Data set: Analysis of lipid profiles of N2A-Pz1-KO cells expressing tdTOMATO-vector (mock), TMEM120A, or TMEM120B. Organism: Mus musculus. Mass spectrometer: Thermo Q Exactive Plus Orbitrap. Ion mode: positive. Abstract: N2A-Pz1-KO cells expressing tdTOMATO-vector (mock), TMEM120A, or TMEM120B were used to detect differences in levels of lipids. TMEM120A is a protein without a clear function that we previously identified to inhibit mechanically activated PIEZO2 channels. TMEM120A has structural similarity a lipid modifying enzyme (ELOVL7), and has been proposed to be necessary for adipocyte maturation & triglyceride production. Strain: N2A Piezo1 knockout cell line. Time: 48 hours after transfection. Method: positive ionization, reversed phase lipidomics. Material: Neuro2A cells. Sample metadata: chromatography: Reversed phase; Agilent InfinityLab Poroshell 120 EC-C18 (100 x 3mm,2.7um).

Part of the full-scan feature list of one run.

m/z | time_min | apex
595.941 | 17.56 | 2.0e5
717.724 | 17.56 | 1.8e5
962.010 | 17.56 | 1.8e5
330.336 | 17.56 | 1.7e5
850.821 | 17.58 | 1.4e6
369.342 | 17.58 | 1.2e6
976.926 | 17.58 | 5.2e5
825.809 | 17.58 | 4.7e5
285.257 | 17.58 | 4.2e5
885.787 | 17.58 | 4.1e5
530.442 | 17.58 | 2.5e5
855.777 | 17.58 | 2.4e5
1990.882 | 17.58 | 2.2e5
521.439 | 17.58 | 2.1e5
697.668 | 17.59 | 6.3e5
990.941 | 17.59 | 5.5e5
935.878 | 17.59 | 4.2e5
1016.957 | 17.59 | 3.1e5
205.195 | 17.59 | 2.7e5
548.467 | 17.59 | 2.4e5
1325.193 | 17.59 | 2.4e5
255.232 | 17.59 | 1.6e5
911.803 | 17.60 | 8.8e5
1331.232 | 17.60 | 8.6e5
1002.941 | 17.60 | 3.1e5
493.408 | 17.60 | 2.4e5
356.352 | 17.60 | 1.5e5
694.649 | 17.62 | 8.9e5
380.279 | 17.62 | 3.4e5
856.778 | 17.62 | 1.6e5
937.818 | 17.63 | 6.7e5
449.330 | 17.63 | 5.1e5
515.424 | 17.63 | 3.7e5
1017.960 | 17.63 | 2.2e5
876.837 | 17.65 | 8.2e5
502.411 | 17.65 | 1.9e5
959.882 | 17.66 | 1.0e6
968.884 | 17.66 | 2.7e5
963.834 | 17.67 | 2.2e5
914.853 | 17.69 | 6.4e5
486.355 | 17.69 | 2.0e5
958.879 | 17.70 | 1.6e6
597.936 | 17.70 | 5.0e5
969.887 | 17.70 | 2.4e5
383.367 | 17.72 | 4.6e5
661.589 | 17.72 | 2.1e5
683.653 | 17.73 | 2.5e5
895.851 | 17.73 | 2.3e5
1501.420 | 17.73 | 2.3e5
656.633 | 17.73 | 1.9e5
902.852 | 17.73 | 1.8e5
923.919 | 17.76 | 1.1e6
921.867 | 17.76 | 3.3e5
821.795 | 17.77 | 1.1e6
682.650 | 17.77 | 4.6e5
868.858 | 17.77 | 3.2e5
593.587 | 17.77 | 3.0e5
579.534 | 17.77 | 2.0e5
894.848 | 17.79 | 3.7e5
1690.580 | 17.79 | 2.6e5
509.492 | 17.79 | 2.6e5
922.915 | 17.80 | 1.4e6
537.524 | 17.80 | 1.0e6
934.915 | 17.82 | 1.7e6
948.931 | 17.82 | 1.4e6
893.872 | 17.82 | 1.1e6
563.539 | 17.82 | 5.5e5
920.864 | 17.82 | 4.7e5
1711.641 | 17.82 | 2.3e5
984.894 | 17.82 | 2.2e5
1685.625 | 17.82 | 2.1e5
551.503 | 17.82 | 1.8e5
591.571 | 17.83 | 1.0e6
847.810 | 17.83 | 8.8e5
946.879 | 17.83 | 3.3e5
1716.596 | 17.84 | 2.4e5
245.095 | 17.86 | 3.8e5
940.868 | 17.86 | 3.0e5
1712.644 | 17.86 | 2.8e5
564.543 | 17.86 | 2.2e5
954.770 | 17.86 | 1.6e5
919.887 | 17.87 | 4.7e5
947.883 | 17.87 | 2.2e5
960.931 | 17.89 | 5.7e5
974.946 | 17.89 | 4.7e5
873.825 | 17.90 | 2.4e5
895.808 | 17.91 | 1.6e6
918.883 | 17.94 | 6.8e5
921.824 | 17.96 | 3.0e5
240.268 | 17.97 | 4.3e5
913.819 | 17.98 | 4.4e5
675.605 | 18.00 | 1.5e6
917.872 | 18.00 | 1.1e6
852.837 | 18.00 | 6.2e5
698.681 | 18.00 | 2.5e5
978.942 | 18.00 | 2.0e5
699.685 | 18.00 | 1.9e5
992.958 | 18.00 | 1.6e5
670.649 | 18.01 | 1.0e6
1018.973 | 18.01 | 2.0e5
724.696 | 18.01 | 1.9e5
266.284 | 18.01 | 1.7e5
701.620 | 18.04 | 5.8e5
1004.957 | 18.04 | 2.6e5
883.808 | 18.04 | 1.9e5
878.853 | 18.05 | 1.1e6
939.834 | 18.05 | 6.9e5
966.853 | 18.07 | 3.6e5
1030.973 | 18.07 | 1.6e5
989.929 | 18.07 | 1.6e5
904.869 | 18.10 | 5.1e5
965.850 | 18.11 | 5.3e5
986.910 | 18.14 | 1.1e6
942.884 | 18.14 | 2.9e5
991.866 | 18.15 | 1.6e5
943.888 | 18.20 | 2.1e5
922.879 | 18.23 | 2.9e5
849.827 | 18.24 | 5.9e5
950.947 | 18.25 | 6.7e5
537.524 | 18.25 | 5.1e5
948.895 | 18.25 | 3.5e5
566.559 | 18.25 | 3.0e5
896.890 | 18.25 | 1.7e5
912.853 | 18.25 | 1.6e5
936.931 | 18.28 | 7.9e5
593.586 | 18.28 | 6.8e5
875.842 | 18.28 | 4.3e5
962.947 | 18.30 | 8.4e5
949.898 | 18.30 | 2.6e5
565.555 | 18.31 | 6.9e5
976.962 | 18.31 | 6.8e5
921.903 | 18.31 | 6.6e5
563.540 | 18.31 | 2.8e5
876.846 | 18.32 | 2.9e5
974.910 | 18.32 | 2.0e5
591.571 | 18.34 | 2.7e5
946.915 | 18.35 | 4.3e5
619.602 | 18.35 | 2.5e5
1002.978 | 18.35 | 2.4e5
923.839 | 18.37 | 1.1e6
988.962 | 18.37 | 2.9e5
1003.982 | 18.39 | 1.8e5
924.843 | 18.41 | 7.0e5
945.903 | 18.41 | 5.8e5
989.966 | 18.41 | 2.3e5
944.900 | 18.45 | 8.7e5
949.855 | 18.47 | 1.8e5
941.850 | 18.51 | 4.4e5
880.869 | 18.51 | 4.1e5
967.866 | 18.55 | 7.2e5
906.884 | 18.55 | 5.8e5
991.943 | 18.55 | 2.7e5
1032.989 | 18.55 | 1.9e5
932.900 | 18.58 | 3.1e5
268.300 | 18.58 | 2.8e5
724.696 | 18.59 | 5.1e5
729.651 | 18.59 | 1.7e5
993.881 | 18.61 | 4.3e5
703.636 | 18.61 | 2.0e5
1014.942 | 18.64 | 5.5e5
950.910 | 18.75 | 2.1e5
964.962 | 18.79 | 3.6e5
537.524 | 18.79 | 2.4e5
977.929 | 18.79 | 1.9e5
899.839 | 18.81 | 1.2e6
621.618 | 18.81 | 1.7e5
978.978 | 18.82 | 3.2e5
877.858 | 18.82 | 2.5e5
903.873 | 18.82 | 2.2e5
593.586 | 18.82 | 2.0e5
990.978 | 18.84 | 4.7e5
1004.994 | 18.84 | 3.7e5
565.555 | 18.84 | 3.0e5
976.926 | 18.84 | 2.5e5
925.855 | 18.86 | 1.5e6
974.946 | 18.91 | 2.5e5
951.871 | 18.92 | 7.0e5
1016.993 | 18.93 | 2.0e5
972.931 | 18.95 | 4.2e5
964.926 | 19.06 | 1.5e6
969.881 | 19.06 | 2.7e5
908.900 | 19.08 | 2.0e5
995.897 | 19.12 | 5.3e5
934.916 | 19.12 | 3.4e5
1016.957 | 19.15 | 1.2e6
1021.913 | 19.15 | 2.6e5
960.931 | 19.18 | 1.6e5
1022.916 | 19.19 | 1.8e5
752.727 | 19.21 | 1.1e6
1043.976 | 19.21 | 1.9e5
757.683 | 19.22 | 5.2e5
1042.973 | 19.28 | 2.7e5
927.871 | 19.38 | 7.1e5
1007.009 | 19.39 | 1.5e5
992.994 | 19.42 | 2.1e5
953.886 | 19.43 | 9.1e5
1019.009 | 19.43 | 2.4e5
1033.025 | 19.43 | 1.7e5
974.947 | 19.46 | 1.4e6
979.902 | 19.46 | 3.6e5
980.905 | 19.50 | 2.5e5
1000.962 | 19.57 | 1.8e5
992.957 | 19.67 | 4.4e5
1023.928 | 19.73 | 2.4e5
1018.973 | 19.76 | 1.2e6
962.947 | 19.76 | 1.7e5
1044.989 | 19.77 | 7.8e5
1049.944 | 19.77 | 1.5e5
1163.052 | 19.83 | 2.2e5
1071.004 | 19.85 | 1.9e5
307.099 | 19.85 | 1.7e5
785.714 | 19.92 | 1.9e5
369.351 | 19.93 | 1.5e6
780.759 | 19.93 | 4.3e5
754.743 | 19.93 | 2.0e5
759.698 | 19.93 | 1.9e5
950.947 | 20.07 | 1.1e6
955.902 | 20.07 | 2.9e5
976.962 | 20.10 | 1.4e6
981.918 | 20.14 | 4.1e5
1007.933 | 20.14 | 1.6e5
1002.978 | 20.16 | 4.9e5
1047.004 | 20.44 | 8.0e5
1051.960 | 20.44 | 1.8e5
1077.975 | 20.50 | 1.7e5
1073.020 | 20.51 | 8.2e5
1192.087 | 20.51 | 2.4e5
1100.039 | 20.55 | 2.0e5
413.266 | 20.55 | 1.7e5
1191.083 | 20.58 | 2.7e5
1099.036 | 20.60 | 2.5e5
369.351 | 20.75 | 7.2e5
978.978 | 20.84 | 3.1e5
1004.994 | 20.87 | 5.5e5
1031.009 | 20.88 | 2.0e5
1009.949 | 20.89 | 1.7e5
1032.013 | 20.92 | 1.6e5
441.297 | 21.12 | 1.6e5
375.156 | 21.21 | 3.1e5
1075.036 | 21.22 | 4.8e5
1101.051 | 21.28 | 5.5e5
360.323 | 21.36 | 5.1e5
1127.067 | 21.40 | 2.0e5
1033.025 | 21.71 | 2.3e5
261.131 | 22.04 | 2.1e5
516.209 | 22.07 | 4.3e5
273.167 | 22.13 | 2.3e5
271.973 | 22.15 | 2.4e5
244.954 | 22.15 | 2.3e5
365.136 | 22.17 | 3.0e5
383.204 | 22.20 | 9.0e5
337.104 | 22.20 | 3.2e5
399.178 | 22.20 | 2.2e5
365.105 | 22.21 | 2.7e5
360.150 | 22.21 | 1.9e5
433.005 | 22.24 | 6.6e5
261.109 | 22.24 | 2.2e5
351.001 | 22.26 | 9.2e5
515.008 | 22.26 | 4.0e5
597.011 | 22.26 | 1.6e5
284.972 | 22.28 | 2.1e5
874.653 | 22.29 | 3.4e5
329.007 | 22.29 | 3.0e5
846.622 | 22.29 | 2.9e5
812.542 | 22.29 | 2.5e5
818.591 | 22.29 | 1.7e5
353.222 | 22.33 | 1.6e5
838.560 | 22.37 | 1.7e5
790.559 | 22.38 | 8.3e5
762.528 | 22.39 | 2.1e5
836.543 | 22.39 | 1.7e5
247.004 | 22.42 | 6.3e5
262.981 | 22.43 | 1.5e6
219.018 | 22.48 | 4.0e5
344.984 | 22.51 | 6.3e5
205.086 | 22.51 | 2.0e5
221.087 | 22.55 | 3.9e5
263.134 | 22.55 | 3.0e5
205.086 | 22.55 | 1.8e5
203.113 | 22.59 | 1.5e6
221.087 | 22.59 | 4.2e5
319.055 | 22.60 | 2.5e5
203.076 | 22.62 | 1.6e6
404.993 | 22.63 | 2.3e5
341.000 | 22.63 | 1.6e5
322.990 | 22.66 | 4.1e5
377.079 | 22.66 | 2.0e5
301.044 | 22.68 | 4.3e5
496.957 | 22.68 | 3.4e5
361.102 | 22.69 | 2.1e5
240.987 | 22.70 | 1.8e5
317.022 | 22.75 | 9.5e5
414.953 | 22.75 | 3.0e5
335.032 | 22.78 | 4.0e5
221.087 | 22.78 | 3.4e5
338.967 | 22.79 | 1.6e6
205.086 | 22.79 | 1.9e5
578.960 | 22.82 | 1.6e5
225.107 | 22.85 | 2.5e5
205.086 | 22.93 | 1.9e5
225.107 | 22.96 | 3.5e5
205.086 | 23.06 | 1.8e5
225.071 | 23.10 | 2.9e5
221.087 | 23.15 | 2.2e5
221.087 | 23.27 | 2.2e5
262.981 | 23.31 | 1.4e6
203.113 | 23.31 | 4.9e5
262.981 | 23.57 | 1.3e6
215.125 | 23.57 | 3.0e5
205.065 | 23.57 | 2.6e5
203.113 | 23.62 | 4.7e5
225.071 | 23.62 | 4.6e5
262.981 | 23.74 | 1.3e6
203.113 | 23.78 | 5.0e5
205.065 | 23.79 | 3.3e5
262.981 | 23.80 | 1.3e6
